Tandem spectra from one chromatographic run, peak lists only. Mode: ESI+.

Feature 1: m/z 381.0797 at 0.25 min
381.0799 100
203.0548 3
186.0375 3

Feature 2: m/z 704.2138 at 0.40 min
366.1105 6
365.1056 100
363.0995 2
362.0966 29
353.0923 4
325.1139 5
272.0650 2
204.0864 2
163.0600 13
145.0491 4

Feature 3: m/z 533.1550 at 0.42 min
362.0970 100
353.0920 34
344.0868 8
332.0886 5
322.0547 5
321.0481 11
281.0720 19
279.0387 10
272.0656 42
263.0600 24
261.0304 12
200.0444 17
191.0382 33
182.0335 17

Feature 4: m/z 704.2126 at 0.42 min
366.1086 7
365.1054 100
363.0983 3
362.0973 31
353.0936 5
325.1124 5
272.0648 3
204.0872 3
163.0605 13
145.0498 5

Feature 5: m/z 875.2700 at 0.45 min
534.1578 3
533.6569 4
533.1567 13
364.0934 2
363.1004 7
362.0971 100
353.0905 4

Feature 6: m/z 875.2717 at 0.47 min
534.1583 3
533.6562 6
533.1560 11
363.0997 11
362.0969 100
353.0904 3

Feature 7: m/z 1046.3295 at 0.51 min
534.1577 9
533.6566 16
533.1542 38
365.1052 14
363.1011 9
362.0977 100
343.1244 4
326.1151 2
325.1156 5
163.0600 6

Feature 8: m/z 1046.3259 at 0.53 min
534.6600 3
534.1578 12
533.6559 18
533.1550 46
365.1052 23
363.0978 12
362.0969 100
360.1492 2
343.1237 4
325.1114 6
163.0592 3

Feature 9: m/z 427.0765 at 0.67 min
280.0377 12
279.0397 100
262.0330 10
261.0284 54
255.0445 9
237.0360 13
233.0431 7
219.0205 14
213.0036 11
203.0240 7
201.0048 26
171.0010 9
159.0061 9
138.0515 8

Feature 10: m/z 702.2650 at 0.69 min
365.1053 29
363.0950 9
362.0953 100
353.0906 14
344.0857 5
343.1309 7
325.1081 14
321.0436 5
272.0631 10
200.0437 5
191.0404 5
164.0641 4
163.0602 29
145.0502 17

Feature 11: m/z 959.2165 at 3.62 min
858.9031 3
858.6583 4
858.4075 3
830.6360 3
385.2485 3
287.1804 15
286.1765 100
284.1630 3
241.1057 2
212.1479 5
211.1447 23
189.1246 4
184.1543 6
183.1475 16

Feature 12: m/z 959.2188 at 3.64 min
859.1542 4
858.9215 3
858.4011 3
830.3782 5
385.2493 6
288.1804 3
287.1817 11
286.1759 100
284.1594 3
211.1444 31
189.1214 9
184.1524 5
183.1505 11
171.1111 6

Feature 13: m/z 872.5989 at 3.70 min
815.4380 6
680.8345 5
385.2461 9
287.1802 17
286.1765 100
244.0939 16
211.1452 31
195.1148 5
189.1276 7
186.1314 6
185.1278 9
183.1484 34
157.1330 41
86.0951 8

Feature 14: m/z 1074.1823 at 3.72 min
979.4532 8
940.8026 6
940.4440 7
940.0984 7
896.4060 11
896.0436 7
812.6832 6
671.3893 6
386.2495 7
385.2430 20
287.1747 20
286.1773 100
211.1415 12
183.1508 8

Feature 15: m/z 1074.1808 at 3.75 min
979.1200 5
940.7631 11
940.0948 5
812.7321 5
812.6818 6
498.2875 4
385.2442 8
298.1678 5
287.1830 12
286.1765 100
244.0945 5
211.1421 17
184.1451 7
183.1504 25

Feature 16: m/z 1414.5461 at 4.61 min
1414.5481 67
1361.7719 26
1361.5208 22
862.4805 21
552.3124 41
453.2430 52
423.2978 45
395.3027 30
354.1781 49
310.2122 100
213.1604 53
211.1437 46
185.1649 34
183.1491 76

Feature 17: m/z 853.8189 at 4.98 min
453.2442 17
340.1869 15
323.1733 16
318.1458 15
245.1270 18
227.1182 15
226.1543 16
226.1181 100
211.1429 31
198.1250 24
197.1283 15
183.1479 29
169.1337 17
115.0863 17

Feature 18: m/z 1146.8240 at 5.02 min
1143.6422 15
453.2466 13
436.2531 25
268.1656 17
245.1305 28
227.1195 17
226.1179 100
217.1322 14
211.1433 52
198.1246 23
197.1293 17
183.1489 42
169.1332 18
136.0741 14

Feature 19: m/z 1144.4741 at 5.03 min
566.3276 13
511.2881 15
473.2325 14
453.2456 23
436.2525 27
410.2381 26
323.1694 18
268.1651 13
227.1194 13
226.1184 100
217.1398 15
211.1441 53
198.1254 32
183.1480 43

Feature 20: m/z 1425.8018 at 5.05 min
1190.1614 20
640.3788 17
624.3691 25
598.3051 20
511.2843 27
470.2426 17
437.2556 18
436.2529 57
339.2000 18
327.1646 16
323.1697 36
226.1186 100
211.1435 36
183.1490 34

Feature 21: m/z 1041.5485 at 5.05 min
436.2559 20
354.1746 18
327.1645 16
323.1674 16
268.1638 19
245.1281 20
233.1306 15
227.1210 19
226.1547 15
226.1182 100
211.1433 52
198.1236 23
183.1485 51
129.1036 14

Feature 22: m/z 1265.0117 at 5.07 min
889.5262 16
862.4694 19
636.3058 16
500.2829 18
473.2345 29
470.2438 21
453.2397 20
367.2328 25
323.1670 28
310.2029 19
233.1264 22
226.1493 21
226.1178 100
211.1434 37

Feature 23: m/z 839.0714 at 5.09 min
598.3075 13
470.2408 18
453.2447 14
354.1804 12
340.1549 21
318.1446 20
246.1295 15
243.1429 13
226.1174 100
211.1433 26
198.1237 37
183.1495 53
120.0808 16
101.0741 13

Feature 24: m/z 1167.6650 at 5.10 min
640.3715 23
624.3715 24
598.3021 18
511.2889 27
470.2401 25
436.2554 61
323.1708 37
309.1542 18
226.1514 18
226.1187 100
211.1421 42
198.1236 25
183.1485 37
129.1007 20

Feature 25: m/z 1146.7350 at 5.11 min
624.3646 19
566.3255 17
470.2488 18
436.2549 41
410.2392 18
327.1684 16
323.1710 19
309.1539 17
245.1341 16
227.1187 17
226.1185 100
211.1416 41
198.1240 18
183.1494 40

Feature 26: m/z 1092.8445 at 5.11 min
598.3000 14
473.2412 14
453.2485 15
340.1593 19
339.2084 16
323.1670 13
227.1210 13
226.1183 100
211.1460 39
198.1239 14
197.1293 13
183.1501 33
136.0747 13
120.0819 15

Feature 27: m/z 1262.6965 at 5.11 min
1143.6320 26
1059.6190 30
624.3723 25
470.2478 33
437.2543 32
436.2536 58
422.2403 27
323.1682 34
227.1228 31
226.1196 100
211.1435 53
203.1225 38
183.1476 29
155.1162 25

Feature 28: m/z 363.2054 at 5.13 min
260.1153 3
255.1122 11
239.1042 3
238.1048 10
237.1009 100
219.0897 22
201.0792 11
183.0682 4

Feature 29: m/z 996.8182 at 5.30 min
436.2491 21
408.2217 15
367.2343 15
327.1655 16
325.1916 15
323.1716 24
268.1640 24
252.1091 15
227.1185 24
226.1190 100
211.1440 29
198.1232 17
197.1292 23
183.1475 27

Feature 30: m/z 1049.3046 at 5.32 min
572.3271 15
511.2913 16
453.2457 23
436.2526 28
410.2350 15
323.1684 15
309.1522 19
226.1568 15
226.1188 100
212.1460 16
211.1443 23
197.1301 18
183.1482 50
169.1352 17

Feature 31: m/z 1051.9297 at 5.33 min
624.3718 17
566.3210 17
511.2867 18
453.2451 23
436.2487 24
422.2377 18
354.1744 20
327.1686 23
226.1179 100
211.1449 25
203.1188 19
197.1241 22
183.1471 30
169.0979 17

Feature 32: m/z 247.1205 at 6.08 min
247.1202 100
229.1147 27
211.1007 28
206.1258 8
195.1215 7
183.9787 9
171.0478 8
147.0036 8
140.9848 9
136.9383 11
135.1139 8
135.0426 11
129.0195 7
105.0034 10

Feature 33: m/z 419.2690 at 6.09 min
419.2720 6
401.2525 3
284.1483 2
283.1429 14
266.1343 9
265.1317 100
248.1230 9
247.1216 67
230.1167 3
229.1115 20
212.1028 2
211.1019 14

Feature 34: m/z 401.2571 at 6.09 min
283.1422 18
267.1371 3
266.1356 12
265.1331 100
249.1529 9
248.1242 8
247.1225 63
247.0881 2
230.1104 2
229.1124 17
212.1035 3
211.1003 16

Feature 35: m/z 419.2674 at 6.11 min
419.2646 2
401.2597 2
283.1431 13
266.1365 12
265.1320 100
248.1277 4
247.1218 64
230.1162 3
229.1106 18
211.1001 14

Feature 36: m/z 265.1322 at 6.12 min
265.1321 100
250.0996 2
248.1245 8
247.1917 3
247.1209 54
231.1151 2
229.1103 22
213.1355 2
212.1019 3
211.0999 22
165.0162 2
146.9953 2
139.0385 2
127.0036 3

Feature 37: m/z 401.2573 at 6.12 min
288.1411 2
283.1437 15
266.1372 10
265.1317 100
249.1548 7
248.1252 8
247.1214 64
229.1099 20
212.1028 3
211.0979 14

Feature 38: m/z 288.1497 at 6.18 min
283.1412 15
266.1387 8
265.1329 100
258.1040 5
248.1264 5
247.1220 29
246.9891 10
246.9304 5
243.1459 5
233.1028 5
229.1083 21
229.0814 7
211.0993 26
107.0902 6

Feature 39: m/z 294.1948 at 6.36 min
279.1459 6
276.1514 12
275.1533 100
257.1433 19
239.1335 28
223.0503 12
201.1915 8
167.0205 29
149.0119 32
135.1167 6
131.0007 39
119.0911 6
112.0282 8
98.9796 10

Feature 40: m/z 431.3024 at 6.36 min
350.1956 15
349.1947 55
331.1785 41
294.1955 25
293.1646 45
276.1534 13
275.1522 70
239.1342 14
223.0497 100
203.1094 45
167.0228 33
149.0134 22
131.0028 31
112.0272 26

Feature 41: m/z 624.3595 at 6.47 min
622.0275 100
558.0184 7
540.0031 14
531.3512 2
477.9912 4
475.9919 3
393.9679 4
367.1509 3
349.1910 4
331.9506 2
331.1777 5
313.1643 3
293.1629 7
275.1537 13

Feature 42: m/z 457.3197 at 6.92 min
311.1752 6
294.1677 6
293.1638 42
277.1828 3
276.1563 14
275.1528 100
258.1446 3
257.1428 25
240.1333 2
239.1331 22

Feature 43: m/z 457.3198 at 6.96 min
311.1759 4
294.1673 6
293.1644 45
277.1842 5
276.1571 12
275.1529 100
258.1479 2
257.1435 20
240.1355 2
239.1329 13

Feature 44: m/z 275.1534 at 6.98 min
275.1527 100
258.1499 9
257.1423 26
251.1162 2
247.0840 2
240.1374 3
239.1314 24
232.9857 2
223.1844 2
219.1707 2
175.0488 2
165.0087 2
128.9937 1
110.9770 2

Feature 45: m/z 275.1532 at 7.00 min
275.1525 100
258.1444 8
257.1431 43
245.1096 2
240.1352 8
239.1338 23
224.1540 4
179.0260 2
176.0819 3
174.0952 2
161.0508 3
133.1028 2
113.0170 3
84.9613 3

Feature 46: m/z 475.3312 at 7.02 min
457.3135 3
342.2112 3
316.1803 3
311.1779 8
294.1750 5
293.1643 44
293.1112 3
276.1529 9
275.2041 3
275.1518 100
273.0964 3
257.1429 27
239.1337 11
217.0719 3

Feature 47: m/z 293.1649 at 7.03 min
293.1656 57
277.1621 4
276.1564 21
275.1532 100
258.1497 8
257.1421 28
251.2000 4
247.1275 4
243.1298 4
240.1338 8
239.1352 8
219.1737 4
210.1002 4
128.9882 4

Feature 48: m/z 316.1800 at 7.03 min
311.1717 5
309.1367 8
294.1642 7
293.1645 37
291.1193 5
276.1568 9
275.1530 100
271.1001 8
257.1443 26
239.1306 16
150.0686 8
149.0598 7
105.0356 9
99.0088 4

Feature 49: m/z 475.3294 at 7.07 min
337.2792 3
311.1736 11
301.1549 4
293.1627 37
277.1638 5
276.1479 8
275.1528 100
258.1444 3
257.1430 20
240.1326 5
239.1297 14
228.9761 3
210.9905 3
108.9502 3

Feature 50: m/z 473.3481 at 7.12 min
377.2229 36
359.2114 34
322.7250 12
322.2250 20
321.1955 16
303.1853 57
285.1740 14
241.0599 13
223.0494 100
217.1257 41
167.0213 20
149.0132 21
131.0033 17
112.0289 51

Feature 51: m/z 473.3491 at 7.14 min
377.2191 22
359.2129 32
322.7266 18
322.2249 16
321.1979 16
303.1850 57
285.1784 15
267.1588 20
223.0489 100
217.1278 21
167.0239 25
149.0149 13
131.0004 15
112.0275 59

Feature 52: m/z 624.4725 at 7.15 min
622.0283 100
558.0157 4
540.0015 11
477.9882 7
475.9926 4
393.9710 4
377.2213 4
326.2345 5
325.2357 74
322.7253 4
322.2260 13
223.0497 7
217.1276 16
112.0279 4

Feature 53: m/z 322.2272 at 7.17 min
304.1892 18
303.1851 100
301.1693 45
299.1231 19
297.1198 18
283.1577 20
279.1100 15
267.1666 18
229.0773 11
223.0492 42
167.0197 33
149.0117 44
131.0002 20
112.0282 37

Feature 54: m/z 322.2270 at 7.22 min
304.1875 30
303.1837 100
286.1776 8
285.2443 15
285.1791 32
267.1618 12
223.0498 25
185.0315 5
167.0245 54
166.9972 7
149.0122 32
131.0034 20
112.9921 7
84.9598 8

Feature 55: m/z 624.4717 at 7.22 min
622.0294 38
540.0062 5
377.2210 7
359.2112 6
326.2375 8
325.2352 100
323.2534 7
322.7274 14
322.2275 32
303.1838 5
226.1317 5
223.0496 4
217.1273 20
112.0281 3

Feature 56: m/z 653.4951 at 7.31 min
353.2601 3
352.2559 15
351.2516 90
335.2343 4
326.2389 26
325.2360 100
323.2572 4
194.1160 3
167.0212 3
112.0270 3

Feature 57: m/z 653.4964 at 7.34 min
353.2516 5
352.2524 22
351.2507 95
348.7445 3
335.2376 3
326.2418 19
325.2344 100
323.2568 3
321.2475 5
311.1989 3
217.1242 4
211.2068 3
194.1163 4
180.1000 3

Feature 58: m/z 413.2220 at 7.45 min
353.2043 10
352.2543 7
333.1838 6
330.2041 9
329.1993 100
312.1959 12
311.1889 84
309.1763 6
294.1689 6
293.1797 29
292.1085 7
285.1703 8
131.0007 15
112.0381 9

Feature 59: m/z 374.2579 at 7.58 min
338.2043 13
337.2057 100
319.1958 46
263.2344 34
245.2208 10
223.0538 10
175.1569 14
167.0224 38
149.0142 16
147.1160 9
131.0005 15
112.0318 16
107.0859 9
81.0690 10

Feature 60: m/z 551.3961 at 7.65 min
374.7573 36
374.2555 63
355.2186 13
338.2086 21
337.2062 100
319.1948 31
263.2341 18
243.1428 22
206.1233 11
197.1202 45
175.1499 11
167.0235 34
149.0124 18
131.0022 21

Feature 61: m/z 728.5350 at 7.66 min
393.2283 3
378.2694 12
377.2666 100
375.2591 5
374.7603 18
374.2574 36
337.2757 4
337.2065 9
317.1781 2
243.1422 7
206.1240 4
197.1192 4
184.0739 5

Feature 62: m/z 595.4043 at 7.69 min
353.2001 2
337.1949 2
336.1943 18
335.1900 100
318.1818 16
317.1792 75
301.2048 3

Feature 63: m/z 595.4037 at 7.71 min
353.1924 2
337.1859 2
336.1953 17
335.1903 100
318.1828 12
317.1801 71
301.2064 3

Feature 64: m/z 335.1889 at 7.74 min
335.1879 100
333.1469 25
329.1176 15
318.1846 24
317.1805 100
189.0061 26
176.9976 16
174.9925 23
166.9999 18
157.0161 23
154.9987 18
149.0146 24
142.9999 25
140.9853 24

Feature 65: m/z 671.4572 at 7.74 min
671.4544 6
393.2283 10
377.2676 5
369.2455 3
356.2165 4
355.2122 6
339.2012 6
338.2128 9
337.2057 62
336.1957 10
335.1902 100
319.1957 12
318.1835 13
317.1803 62

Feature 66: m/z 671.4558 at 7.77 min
671.4571 4
669.3198 5
566.6313 5
355.2177 13
339.2115 6
337.2079 47
337.1400 5
336.1963 21
335.1903 100
319.1888 5
318.1805 17
317.1803 65
294.0184 4
233.9781 4

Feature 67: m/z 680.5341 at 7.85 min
387.2411 3
354.2699 9
353.2665 100
351.2608 2
350.7599 12
350.2578 29
231.1434 20
223.0499 5
112.0283 5

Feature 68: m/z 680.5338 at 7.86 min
387.2410 4
354.2700 8
353.2665 100
351.2613 2
350.7596 10
350.2581 24
231.1434 20
223.0495 5
112.0281 7

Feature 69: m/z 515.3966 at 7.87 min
405.2478 33
388.2434 10
387.2405 26
350.2588 40
349.2274 13
332.2173 16
331.2175 63
313.2092 18
231.1432 43
223.0500 100
167.0227 23
149.0156 11
121.0327 11
112.0279 60

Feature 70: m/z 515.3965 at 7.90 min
405.2658 9
387.2459 23
350.7628 16
350.2584 46
332.2236 15
331.2144 63
313.2024 31
231.1425 100
223.0493 99
185.0331 11
167.0206 11
149.0110 20
131.0023 14
112.0290 46

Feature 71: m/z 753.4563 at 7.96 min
425.1778 7
423.1824 15
421.1806 17
405.2146 8
365.1122 6
313.2753 25
204.9578 13
202.9624 22
188.9454 8
186.9470 38
184.9507 100
183.9524 10
182.9513 8
181.9550 8

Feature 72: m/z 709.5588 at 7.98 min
380.2864 22
379.2824 100
377.2692 3
363.2634 4
355.2686 2
354.2705 16
353.2666 84
231.1402 2

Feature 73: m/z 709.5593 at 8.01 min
381.2908 3
380.2848 21
379.2827 100
376.2759 3
363.2632 5
354.2701 18
353.2668 89

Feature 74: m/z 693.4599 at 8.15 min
413.2140 16
379.2889 11
355.1898 38
339.1634 32
338.1710 26
337.1674 100
336.1622 13
335.1589 19
334.1682 10
239.0558 22
225.0429 28
203.0228 15
189.0048 25
184.0747 13

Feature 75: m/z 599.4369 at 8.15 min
356.2171 4
355.2163 23
339.2365 3
339.2080 4
338.2097 15
337.2044 100
320.1947 3
319.1941 32

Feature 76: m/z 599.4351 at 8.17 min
356.2170 3
355.2152 22
339.2358 4
338.2088 19
337.2056 100
321.2291 4
321.1991 2
320.2020 5
319.1941 25

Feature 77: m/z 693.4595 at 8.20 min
413.2208 15
355.1899 18
339.1630 15
338.1689 21
337.1689 100
335.1694 11
279.0894 8
231.0318 9
225.0434 16
223.1018 12
189.0072 19
184.0737 16
174.9868 10
157.0165 9

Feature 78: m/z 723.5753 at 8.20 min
381.2904 3
380.2848 22
379.2840 100
371.2553 3
369.2077 4
368.2820 10
367.2821 33
365.1050 11
360.2210 3
339.2875 3
337.2072 5
245.2309 4
181.9512 3
95.0861 3

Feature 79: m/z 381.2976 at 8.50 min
203.0219 44
191.0011 26
189.0068 100
187.0052 20
185.0117 69
181.0533 28
174.9909 35
170.9959 37
165.0221 21
161.0139 21
157.0158 28
153.0216 35
149.0102 19
130.9989 22

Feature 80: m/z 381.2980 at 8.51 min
381.2971 37
203.0217 60
199.0249 29
190.9993 30
189.0066 100
185.0106 70
181.0543 32
174.9915 70
170.9953 53
157.0175 32
153.0203 44
149.0121 29
142.9976 29
130.9998 48

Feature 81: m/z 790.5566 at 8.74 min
788.6094 3
651.5324 4
606.5547 9
605.5472 24
604.5402 20
603.5353 44
422.2759 2
341.3059 3
337.2734 3
265.2541 3
185.0775 7
184.0733 100
151.1470 2
137.1313 2

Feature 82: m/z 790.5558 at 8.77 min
787.6037 3
651.5325 3
606.5573 13
605.5503 24
604.5377 29
603.5339 57
350.2696 4
341.3040 4
265.2578 5
186.0780 5
185.0779 12
184.0740 100
109.1037 3
95.0853 4

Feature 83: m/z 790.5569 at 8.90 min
788.6238 3
787.6165 3
651.5283 3
649.5095 2
606.5532 9
605.5536 21
604.5387 22
603.5371 46
352.2865 3
350.2701 3
341.3096 6
337.2744 3
185.0749 13
184.0739 100

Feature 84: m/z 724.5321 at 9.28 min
365.2685 13
364.2618 12
362.2805 16
361.2722 100
337.2742 14
337.1070 11
279.2617 9
266.2902 8
203.1795 22
201.1620 7
189.1621 11
135.1183 10
109.1028 10
97.0632 10

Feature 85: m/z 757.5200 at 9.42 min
757.5193 23
737.4979 2
621.4210 4
617.5397 2
447.2998 3
389.2525 3
233.1767 4
186.1261 4
184.0735 100
125.0046 3
86.1016 2

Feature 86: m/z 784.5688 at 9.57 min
679.4627 5
621.4184 3
617.5071 3
603.5247 5
601.5181 4
563.3787 3
505.3414 3
447.2884 8
389.2497 3
185.0767 3
184.0742 100
175.1331 3
125.0027 3
117.0913 5

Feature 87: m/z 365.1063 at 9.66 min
365.1065 100
347.0948 9
331.1349 6
285.2954 10
284.2933 55
238.2547 6
135.1208 9
133.0510 9
130.9982 6
116.1086 9

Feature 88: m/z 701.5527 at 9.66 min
373.0899 5
364.2554 4
361.0266 4
359.0304 11
356.0698 6
355.0702 16
339.2855 4
338.2784 4
337.2756 18
301.0590 4
299.0609 12
285.0089 7
266.2793 5
184.0735 100

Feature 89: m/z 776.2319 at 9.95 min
429.0882 15
373.0793 16
372.1050 11
371.1028 39
360.0283 12
359.0299 44
357.0698 17
356.0706 45
355.0709 100
299.0638 62
285.0110 26
281.0508 12
225.0446 22
223.0635 22

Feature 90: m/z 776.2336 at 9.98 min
429.0917 15
372.1008 14
371.0994 21
360.0280 12
359.0297 40
356.0701 18
355.0708 100
300.0613 12
299.0640 41
285.0121 22
281.0493 14
225.0439 15
223.0661 21
167.0568 13

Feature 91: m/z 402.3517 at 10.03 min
402.3509 26
263.1370 8
184.0771 10
177.0924 74
164.0810 7
151.0718 18
150.0923 9
150.0691 15
138.0691 23
137.0602 100
136.0515 29
121.0678 9
107.0870 7
91.0526 8

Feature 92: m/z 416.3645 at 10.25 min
416.3672 23
205.1205 4
192.1138 2
191.1061 25
177.0913 11
173.0950 3
164.0831 4
163.0755 2
152.0809 18
151.0752 100
150.0669 21
135.0765 4
123.0802 3
122.0745 3

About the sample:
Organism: Homo sapiens
Instrument: maXis
Method: positive ESI, C18 RP-UPLC, maXis Impact, 10 uL injection
Clinical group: healthy
Material: breast milk
Extract: methanol-water (4:1)
Keywords: breast milk, GNPS, SEED CMI
Repository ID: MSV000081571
